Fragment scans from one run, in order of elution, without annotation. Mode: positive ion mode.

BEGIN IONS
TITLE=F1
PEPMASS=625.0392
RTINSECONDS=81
623.0337 27
622.0300 100
558.0190 5
541.0133 3
540.0075 14
478.9922 1
477.9900 6
475.9914 3
457.9832 1
455.9861 3
415.9722 3
413.9813 1
393.9693 4
353.9553 1
351.9527 1
333.9477 1
331.9540 3
289.9399 1
248.9830 1
END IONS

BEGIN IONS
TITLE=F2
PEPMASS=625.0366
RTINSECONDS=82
623.0323 24
622.0295 100
558.0131 4
541.0132 2
540.0082 12
477.9902 6
476.9968 1
475.9870 2
457.9849 2
455.9870 2
415.9716 2
413.9764 2
393.9731 3
351.9581 1
331.9562 2
125.9903 1
END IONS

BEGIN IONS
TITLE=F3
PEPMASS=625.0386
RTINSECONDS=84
623.0315 30
622.0296 100
559.0303 1
558.0154 5
541.0085 4
540.0058 16
478.9952 1
477.9891 7
475.9941 4
457.9766 1
455.9897 3
415.9725 3
413.9791 3
393.9716 4
351.9612 1
331.9537 2
309.9492 1
245.9350 1
125.9891 1
END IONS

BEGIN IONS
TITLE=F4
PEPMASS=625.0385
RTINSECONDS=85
623.0285 24
622.0240 100
559.0134 2
558.0110 5
541.0048 3
540.0020 15
478.9838 1
477.9873 6
475.9901 3
457.9833 1
455.9877 4
415.9767 2
413.9728 2
393.9673 4
353.9547 1
351.9578 1
331.9529 1
289.9417 1
269.9396 1
END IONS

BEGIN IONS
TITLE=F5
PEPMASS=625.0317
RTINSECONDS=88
623.0311 25
622.0295 100
558.0168 5
541.0045 3
540.0077 14
478.9919 1
477.9906 7
475.9935 4
455.9875 3
415.9744 3
413.9758 2
393.9706 4
331.9528 2
289.9417 2
END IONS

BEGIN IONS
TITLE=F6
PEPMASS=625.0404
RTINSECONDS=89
623.0333 30
622.0280 100
559.0177 1
558.0181 7
541.0101 4
540.0040 15
478.9850 1
477.9875 7
475.9953 3
457.9850 1
456.9874 1
455.9867 3
415.9706 2
413.9755 3
395.9661 1
393.9728 3
351.9583 2
331.9482 1
291.9406 1
289.9426 2
END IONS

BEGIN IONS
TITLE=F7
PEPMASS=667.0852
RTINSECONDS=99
624.0345 11
623.0262 10
622.0283 100
621.9532 10
621.8816 4
558.0417 4
558.0075 5
540.0084 7
539.9796 4
502.9747 4
477.9887 3
427.8924 3
415.0885 4
395.9591 7
331.9535 4
END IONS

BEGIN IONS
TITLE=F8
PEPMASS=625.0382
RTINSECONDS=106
623.0305 27
622.0266 100
559.0109 1
558.0139 5
541.0076 3
540.0041 17
478.9922 1
477.9905 7
475.9929 4
455.9787 3
415.9705 2
413.9781 2
393.9691 4
352.9438 1
351.9573 1
331.9503 2
289.9415 1
287.9441 1
269.9356 1
END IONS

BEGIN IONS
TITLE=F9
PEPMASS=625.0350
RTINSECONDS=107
623.0287 25
622.0270 100
558.0189 4
541.0097 4
540.0032 15
477.9854 6
475.9906 3
457.9803 1
455.9881 3
415.9716 3
413.9763 2
393.9701 4
351.9570 2
331.9503 1
289.9414 1
END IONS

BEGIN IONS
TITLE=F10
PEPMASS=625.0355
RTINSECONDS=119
623.0330 25
622.0302 100
558.0195 4
541.0094 2
540.0067 13
477.9858 4
475.9922 2
457.9808 1
455.9889 4
415.9715 2
413.9757 2
393.9717 3
353.9528 1
351.9594 1
331.9544 2
290.9301 1
END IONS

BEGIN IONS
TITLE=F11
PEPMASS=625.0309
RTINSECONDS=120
623.0297 26
622.0296 100
558.0170 5
541.0102 4
540.0060 15
477.9884 8
475.9879 4
455.9879 3
415.9739 3
413.9755 3
393.9720 3
351.9548 1
331.9548 2
289.9405 1
END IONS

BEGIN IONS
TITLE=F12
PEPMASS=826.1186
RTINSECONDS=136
644.0041 4
624.0369 3
623.0378 8
622.0300 100
621.9321 4
476.0002 2
206.0992 4
205.0963 14
203.1210 2
189.0741 7
188.0703 65
159.0868 3
148.0677 3
146.0593 4
143.0681 2
END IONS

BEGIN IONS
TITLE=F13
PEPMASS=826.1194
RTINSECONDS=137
644.0356 2
625.0475 1
624.0316 3
623.0308 13
622.9727 2
622.0278 100
621.8497 1
416.0197 1
249.1036 1
207.0944 1
206.0984 2
205.0964 21
203.0493 1
190.0841 2
189.0761 6
188.0689 45
171.0644 1
133.0780 1
END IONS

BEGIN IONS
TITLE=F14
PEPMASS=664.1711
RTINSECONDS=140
664.1740 17
622.0309 53
621.9641 7
568.1924 11
567.2031 27
566.1937 73
548.1874 8
535.1318 18
503.1619 7
491.1586 8
439.1455 10
438.1543 18
437.1509 100
419.1348 7
357.0804 6
335.0829 7
325.0995 7
306.0750 6
293.0969 32
288.0595 9
261.1246 10
259.1112 13
254.0673 10
231.0422 12
184.0957 12
177.0307 29
159.0565 8
99.0579 6
END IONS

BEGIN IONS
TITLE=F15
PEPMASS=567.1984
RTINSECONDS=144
331.1550 15
314.1433 40
313.1396 100
313.0562 4
280.0925 4
254.1130 4
253.0700 4
194.1052 19
194.0768 4
188.0473 5
180.0852 29
166.0942 5
166.0798 4
153.0593 4
129.1020 6
97.9947 4
END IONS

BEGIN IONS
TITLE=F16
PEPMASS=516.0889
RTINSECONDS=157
502.2055 6
502.0746 17
498.9878 6
447.0282 5
378.0410 6
348.0714 8
344.0182 5
284.1451 5
280.1408 5
274.1136 5
264.1248 9
230.1110 6
217.0908 6
201.1284 8
185.0950 6
173.0936 6
161.0948 8
159.0537 5
147.0789 7
137.0631 12
136.0627 100
133.0632 8
130.0474 10
129.1022 14
123.0814 5
116.0645 7
110.0733 6
85.0312 6
END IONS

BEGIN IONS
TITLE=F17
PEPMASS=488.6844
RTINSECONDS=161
425.2291 9
406.1364 4
331.1494 10
325.1087 5
319.1412 4
315.1394 8
314.1407 18
313.1401 100
300.1422 6
277.1025 14
259.0804 5
242.0941 5
241.0836 9
230.1348 4
214.0698 12
213.0860 5
196.0576 12
194.1041 10
180.0851 9
168.0631 6
148.0601 8
145.0491 9
130.0482 11
116.0668 6
102.0597 4
86.0947 6
84.0806 5
84.0438 5
END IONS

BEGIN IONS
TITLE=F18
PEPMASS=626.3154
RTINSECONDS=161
624.0370 35
623.9735 6
623.0273 100
622.0024 9
606.2967 4
602.9882 5
541.0081 16
540.0045 5
478.9895 6
477.9722 4
456.9992 4
446.2095 4
416.9704 5
351.9659 5
338.0903 5
332.9386 6
267.9522 4
264.9406 5
262.1523 5
207.9820 6
206.9744 5
199.0782 5
185.0926 9
173.0853 5
167.0831 4
155.1125 4
155.0782 4
153.1037 8
END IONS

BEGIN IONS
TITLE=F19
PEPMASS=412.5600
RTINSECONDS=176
397.0193 25
379.0039 6
348.0637 9
341.0330 4
335.0743 4
330.1693 5
323.0522 8
309.1115 4
246.1598 4
244.9795 4
233.0573 4
214.9691 4
208.0856 5
203.0920 5
199.0724 6
196.9999 5
169.0932 7
159.1179 4
159.0776 5
147.1155 7
143.1169 6
138.0590 5
137.0652 5
136.0623 100
136.0387 6
130.0444 4
129.1047 4
110.0703 5
END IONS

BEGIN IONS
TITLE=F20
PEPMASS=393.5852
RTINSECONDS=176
379.0671 2
360.1422 2
359.1321 7
352.1093 2
350.0789 1
348.0711 3
342.1261 2
341.1217 9
334.0952 3
330.0610 1
323.1122 3
307.0880 1
257.1001 2
254.1300 1
252.1079 3
250.0930 2
244.0880 2
243.0867 14
232.0808 5
216.0747 3
216.0266 2
214.0743 3
198.1033 2
178.0741 4
175.0835 1
137.0626 6
136.0614 100
99.0433 2
END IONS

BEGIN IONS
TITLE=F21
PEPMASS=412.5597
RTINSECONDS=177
397.0076 7
380.0188 4
371.1827 3
359.0667 10
353.0889 3
348.0645 8
341.1377 3
336.0616 4
335.0557 11
327.1617 4
309.9483 5
263.1232 4
252.9741 4
243.0054 4
235.1063 4
190.9597 5
186.1204 4
177.0800 4
172.9568 4
159.1195 4
147.0324 4
137.0651 8
136.0617 100
132.0718 4
129.1034 7
127.0457 8
110.0739 8
84.0408 4
END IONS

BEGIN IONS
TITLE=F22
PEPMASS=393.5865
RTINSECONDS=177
378.0807 1
359.1359 5
348.0702 2
342.1250 3
341.1234 10
334.0903 2
323.1135 3
307.0822 2
254.1274 2
250.0944 2
244.0905 1
243.0870 13
232.0813 7
224.1165 1
218.0889 1
216.0756 2
216.0275 3
214.0983 1
214.0740 2
209.1047 1
204.0853 1
178.0719 3
173.0719 1
159.0914 2
137.0656 6
136.0610 100
98.9832 2
97.0275 2
END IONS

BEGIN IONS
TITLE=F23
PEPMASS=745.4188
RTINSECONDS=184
745.4210 100
728.3953 8
702.3471 4
665.9567 4
528.6571 4
399.2303 8
371.2128 4
347.0471 5
318.1598 4
310.0044 5
285.1579 4
254.1472 4
253.1642 4
248.1254 7
226.1128 6
225.1090 5
217.1035 5
175.0742 5
153.0662 5
147.0741 5
138.0503 5
136.0640 4
115.0678 4
END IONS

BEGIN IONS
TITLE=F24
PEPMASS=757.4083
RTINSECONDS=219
625.3572 3
497.3152 3
496.3115 15
474.2506 4
385.2296 3
384.2304 12
383.2283 66
375.1835 7
357.1734 3
343.2097 2
342.2007 3
316.1104 2
285.1628 14
284.1595 100
270.1785 3
262.1057 5
257.1684 5
256.1651 23
244.0916 4
243.1333 13
227.0672 2
215.1374 4
213.1589 5
189.0879 2
185.1638 4
185.0919 11
133.0578 2
101.0670 2
END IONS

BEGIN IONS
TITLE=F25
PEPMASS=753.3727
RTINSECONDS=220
750.3382 6
699.3751 6
625.3525 22
622.0334 9
538.2668 5
507.2020 6
496.3123 47
496.2368 8
474.2723 6
439.2474 6
400.1847 6
383.2271 100
375.1853 7
357.1719 5
343.2104 5
342.1969 12
318.1110 7
305.1719 5
301.1425 7
284.1615 43
271.1532 6
262.1003 11
243.1304 5
215.0981 5
204.0862 9
147.0862 8
133.0633 5
86.0957 5
END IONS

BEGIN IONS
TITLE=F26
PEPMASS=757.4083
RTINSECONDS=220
496.3080 11
385.2437 3
384.2318 15
383.2297 43
375.1837 9
355.1989 4
326.1707 3
316.1123 3
285.1640 15
284.1590 100
262.0979 7
259.1113 3
256.1626 16
256.1290 4
244.0882 4
243.1329 6
227.0637 5
215.1351 6
213.1591 6
213.1196 3
189.0916 3
187.0694 3
185.1682 3
185.0893 10
133.0574 7
129.0984 6
110.0735 5
85.0782 3
END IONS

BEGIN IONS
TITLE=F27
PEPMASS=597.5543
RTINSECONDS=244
575.2914 4
574.2716 5
391.1869 3
374.1648 3
331.1581 15
314.1327 3
277.1190 5
276.1712 3
249.1231 10
244.1311 5
226.1511 11
226.1166 8
222.1327 14
221.1270 100
199.1088 9
195.1113 4
185.1603 4
181.1021 5
178.1031 3
177.1012 6
176.1073 7
171.1123 16
147.0731 5
129.1010 31
121.0802 4
120.0791 13
86.0971 4
84.0809 3
END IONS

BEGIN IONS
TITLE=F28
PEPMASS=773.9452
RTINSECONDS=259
517.3045 2
516.2980 8
500.2921 3
499.2914 7
498.2893 22
483.2811 2
482.2800 10
481.2792 25
480.2770 100
464.2664 2
463.2675 7
462.2671 21
450.2677 1
355.2647 3
337.2498 2
126.0223 5
END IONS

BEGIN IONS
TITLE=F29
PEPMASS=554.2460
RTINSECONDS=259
554.2476 100
546.2684 5
538.2279 8
537.2365 14
537.1559 4
536.2344 49
536.1908 15
528.2440 4
519.2350 9
518.2195 21
500.2069 4
480.2646 4
355.2511 5
337.2567 6
262.1057 5
223.0847 4
215.1787 4
208.0649 7
177.1261 5
175.1093 4
173.1381 7
147.1150 5
129.1003 5
126.0212 18
END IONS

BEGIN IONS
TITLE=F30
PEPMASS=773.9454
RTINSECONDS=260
517.3012 2
516.2996 8
500.2886 2
499.2915 7
498.2891 25
483.2762 2
482.2788 9
481.2798 34
480.2775 100
464.2704 2
463.2699 6
462.2672 23
450.2700 1
355.2664 2
337.2532 3
126.0221 6
END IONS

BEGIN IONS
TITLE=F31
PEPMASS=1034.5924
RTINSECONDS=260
1032.5973 5
1031.5958 7
517.3005 3
516.3024 8
501.2907 1
500.2885 3
499.2923 9
498.2880 27
483.2794 2
482.2815 8
481.2810 34
480.2781 100
464.2668 2
463.2692 8
462.2677 19
355.2630 2
337.2523 2
126.0222 3
END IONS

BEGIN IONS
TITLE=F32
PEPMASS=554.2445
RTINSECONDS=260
554.2458 100
552.2017 5
538.2331 10
537.2352 16
536.9095 4
536.2302 59
527.1691 4
519.2347 13
518.2239 26
518.1698 4
480.2859 5
462.2728 8
435.0882 4
388.1946 4
355.2542 6
338.2531 5
337.2568 10
238.1189 4
214.1656 4
189.1315 5
161.1340 7
141.0737 4
139.1073 5
137.0948 4
127.0227 4
126.0214 16
125.0985 6
85.0684 4
END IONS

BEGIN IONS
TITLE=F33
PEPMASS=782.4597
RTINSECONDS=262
763.4211 5
752.2472 5
559.3046 5
538.2927 10
533.3154 11
520.2496 4
518.3115 5
517.2979 7
516.3011 23
501.2928 5
498.2992 23
497.2774 4
482.2800 5
481.2806 41
480.2819 100
463.2665 9
462.2608 20
373.1340 5
260.0969 4
243.1869 4
240.0906 5
204.0825 10
185.0979 5
129.0659 4
120.0810 7
101.9504 6
END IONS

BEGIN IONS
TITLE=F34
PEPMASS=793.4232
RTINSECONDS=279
554.2485 11
539.2719 7
538.2793 28
534.3134 11
533.3233 19
517.2911 6
516.2960 49
501.2933 6
500.2941 6
500.2115 14
499.3395 9
499.2894 19
498.2895 37
498.2284 6
481.2811 25
480.2782 69
480.2343 8
464.2722 14
463.2683 42
462.2648 100
408.1856 8
338.2582 14
337.2554 21
319.2444 6
228.1794 6
226.1187 7
225.1679 8
86.0979 6
END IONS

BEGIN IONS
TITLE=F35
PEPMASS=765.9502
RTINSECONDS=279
554.2441 7
517.3077 15
516.2994 58
501.3230 5
500.2935 5
499.2996 18
498.2883 82
483.2800 6
482.2910 13
481.2806 29
480.2776 70
465.2693 12
464.2798 32
463.2679 34
462.2677 100
337.2447 8
308.0564 6
259.0586 5
215.1410 5
187.0711 5
145.1068 5
END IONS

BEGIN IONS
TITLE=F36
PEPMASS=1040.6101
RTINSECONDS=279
1037.5309 7
1034.6106 9
1033.6007 28
1032.5797 51
1031.5958 100
1031.4619 6
1017.5804 7
1015.5568 6
535.3393 6
534.3168 11
533.3249 53
518.3118 8
517.2955 25
516.2965 81
501.2882 5
500.2834 11
499.2939 21
499.2631 8
498.2842 29
496.2593 6
484.2737 6
482.3111 10
481.2759 13
480.2716 28
464.2839 13
463.2702 16
462.2636 31
337.2490 15
END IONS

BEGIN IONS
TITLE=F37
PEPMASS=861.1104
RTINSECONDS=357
798.4048 11
569.2413 8
476.9603 8
463.2189 8
454.1995 8
446.2403 8
437.1886 21
318.1418 8
299.1797 11
263.1040 9
230.0754 9
226.1221 11
213.0878 13
211.1394 9
207.1088 11
200.1028 11
198.1122 8
159.0886 13
147.0782 9
137.0614 11
136.0742 45
130.0685 9
129.1039 9
120.0810 100
119.0477 11
104.0544 14
86.0945 13
84.0458 9
END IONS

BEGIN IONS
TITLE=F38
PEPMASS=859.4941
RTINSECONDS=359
443.2033 3
439.2073 3
438.1974 26
437.1937 100
356.1074 3
355.1618 3
335.2616 3
266.1136 3
263.1340 3
251.1403 4
251.0912 3
235.1148 3
230.1463 3
221.1223 3
215.1394 3
205.0974 3
200.1173 3
183.1532 3
169.0952 5
159.0890 14
137.0786 3
136.0766 13
131.0808 3
129.1018 9
120.0813 20
119.0804 4
110.0721 8
102.0597 3
END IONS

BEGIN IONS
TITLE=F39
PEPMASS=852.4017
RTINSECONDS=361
670.3704 2
439.2010 5
438.1952 23
437.1922 100
437.0553 2
386.2841 2
385.2709 7
229.1215 3
227.1002 6
226.1146 2
220.0345 2
201.1154 4
198.1221 2
191.0900 3
186.0872 2
185.1375 2
183.1465 2
159.0930 5
136.0756 6
130.0637 3
129.1012 4
120.0823 14
119.0860 5
110.0728 5
102.0545 2
91.0538 2
88.0385 2
86.0965 2
END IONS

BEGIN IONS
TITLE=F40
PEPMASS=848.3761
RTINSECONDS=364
814.3931 8
652.3216 13
635.3079 11
634.3079 18
605.3022 17
604.3077 87
604.2344 11
587.2974 8
586.2966 15
526.2961 8
482.2356 8
386.2797 19
385.2748 100
301.1208 8
230.1526 11
227.1094 14
213.1655 7
188.0881 14
184.0732 10
170.0839 7
159.0919 10
152.0697 38
140.0720 14
136.0746 12
129.1014 13
120.0792 21
103.0577 7
84.0811 11
END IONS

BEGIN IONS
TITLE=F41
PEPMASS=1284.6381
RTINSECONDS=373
689.3348 2
689.1862 1
688.3414 5
686.3231 1
666.3477 9
665.3445 27
665.2816 4
664.3405 100
663.3369 1
662.3196 2
648.3409 2
647.3253 3
646.3348 10
629.3144 2
628.3220 13
610.3147 2
604.3030 1
581.3057 5
580.3011 13
556.2936 1
516.3066 1
495.3246 1
494.3256 8
361.2756 1
220.0405 1
188.0879 2
152.0658 1
122.0506 1
END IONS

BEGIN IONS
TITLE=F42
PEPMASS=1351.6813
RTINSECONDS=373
1351.6793 4
732.3314 2
710.3264 3
690.3480 9
689.3522 35
688.3447 100
687.3268 9
686.3328 18
671.3365 5
670.3380 6
666.4106 2
666.3701 4
665.3505 30
664.3438 95
664.2562 4
653.3337 5
652.3297 6
647.3455 3
646.3379 9
629.3348 3
628.3275 6
605.3143 2
604.2963 8
581.2891 2
580.3060 6
494.3275 5
494.2849 3
361.2875 3
END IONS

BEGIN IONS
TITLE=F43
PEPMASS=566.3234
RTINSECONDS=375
548.3046 3
385.2789 7
361.2677 3
228.9781 4
207.9990 10
199.1494 2
186.0906 2
185.1334 4
185.0674 6
184.0728 100
149.0899 2
147.1172 2
142.0522 2
133.1050 2
125.0000 5
121.0820 3
120.9661 5
117.0668 2
105.0686 10
104.1056 21
86.0955 5
END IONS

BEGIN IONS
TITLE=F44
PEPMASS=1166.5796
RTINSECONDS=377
1122.3778 1
671.3443 2
665.3412 2
664.3382 4
570.2725 2
569.2709 2
548.2843 3
547.2846 12
546.2805 35
544.3376 2
528.2822 2
502.3050 1
494.3201 3
482.3259 1
385.2724 4
374.2699 3
364.2819 1
363.2798 4
362.2804 22
362.2387 3
361.2720 100
361.2144 3
337.2821 1
286.0647 1
269.2202 3
203.1766 2
184.0757 2
79.0543 1
END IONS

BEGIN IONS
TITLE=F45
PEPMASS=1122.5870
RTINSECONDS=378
526.2910 2
524.2778 1
504.2971 4
503.2960 19
502.2943 59
502.1917 2
494.3163 1
386.2899 1
385.2683 3
363.2768 4
362.2764 25
361.2729 100
330.2762 2
269.2253 2
216.0545 2
203.1755 1
198.0519 1
159.0904 1
END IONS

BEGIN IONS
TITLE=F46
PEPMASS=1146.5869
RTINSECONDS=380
644.3133 2
643.2949 3
571.2910 3
546.2780 2
528.2959 5
527.2917 21
527.2473 2
526.2921 73
525.2966 3
524.2689 7
523.3541 3
522.3541 3
522.2776 10
521.3400 14
520.3472 8
502.2933 2
387.2758 2
386.2780 19
385.2744 100
361.2833 6
344.1948 3
338.2812 3
337.2731 4
287.2355 3
216.0667 4
198.0528 4
184.0724 11
173.0276 4
END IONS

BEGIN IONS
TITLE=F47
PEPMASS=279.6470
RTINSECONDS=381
240.0995 25
239.0970 5
228.9761 10
216.9770 36
207.0655 7
198.9669 11
196.0607 6
190.9610 11
185.0809 11
184.0727 100
181.0234 24
180.9554 8
172.9544 5
166.0620 6
163.0159 6
162.9450 7
154.9403 7
149.0117 5
136.9291 8
131.0007 7
128.9870 7
124.9999 48
112.9897 14
108.9937 6
104.1043 28
100.9894 5
98.9867 7
86.0956 18
END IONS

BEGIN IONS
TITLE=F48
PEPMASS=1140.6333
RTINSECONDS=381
570.2776 2
568.3385 1
522.3442 4
521.3443 28
520.3384 100
502.3311 2
185.0753 4
184.0729 67
104.1079 1
END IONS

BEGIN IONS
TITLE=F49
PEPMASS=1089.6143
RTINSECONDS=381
1087.6730 11
569.3416 6
568.3395 15
566.3244 1
550.3242 1
547.2859 3
546.2818 9
545.3369 8
544.3363 28
544.2606 1
543.3221 3
542.3191 10
528.2678 3
526.3274 1
523.3579 1
522.3495 6
521.3408 27
520.3379 100
520.2427 2
503.3207 1
502.3296 2
362.2744 1
361.2722 3
185.0737 4
184.0726 75
106.0452 1
104.1055 1
END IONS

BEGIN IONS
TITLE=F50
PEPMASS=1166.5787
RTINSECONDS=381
570.2695 5
548.2855 4
547.2859 35
546.3404 11
546.2820 100
546.1887 3
545.3416 25
544.3419 99
543.3228 16
542.3226 14
528.2766 14
522.3255 4
521.3408 7
520.3366 25
520.2874 6
459.2533 8
441.2393 10
362.2761 20
361.2700 35
317.1141 4
287.2363 5
269.2239 7
260.0521 6
185.0750 7
184.0726 70
155.0083 4
106.0502 19
104.1089 4
END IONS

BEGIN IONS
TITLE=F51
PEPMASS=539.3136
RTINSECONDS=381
521.3768 3
521.2080 3
503.2936 2
503.1912 3
502.3258 3
483.2487 49
474.2184 3
473.2019 6
359.2532 9
359.0160 2
338.2683 3
337.2741 38
337.1667 2
240.0996 19
189.1510 2
184.0737 100
184.0368 3
164.9951 3
146.9815 72
137.1393 2
133.1018 3
125.0029 4
109.1014 2
107.0847 2
104.1063 12
95.0900 3
86.0951 7
80.0528 2
END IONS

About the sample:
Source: Mus musculus
Instrument: maXis
Run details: health: healthy; extract: methanol-water (7:3); material: liver; treatment: vehicle gavage; background: antibiotic treated (ampicillin, vancomycin, neomycin, metronidazole); method: C18 reverse phase, ESI positive, maXis Impact HD
Data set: Antibiotic Mice All Tissue
Keywords: Antibiotics, Bile Acids, Mice tissue
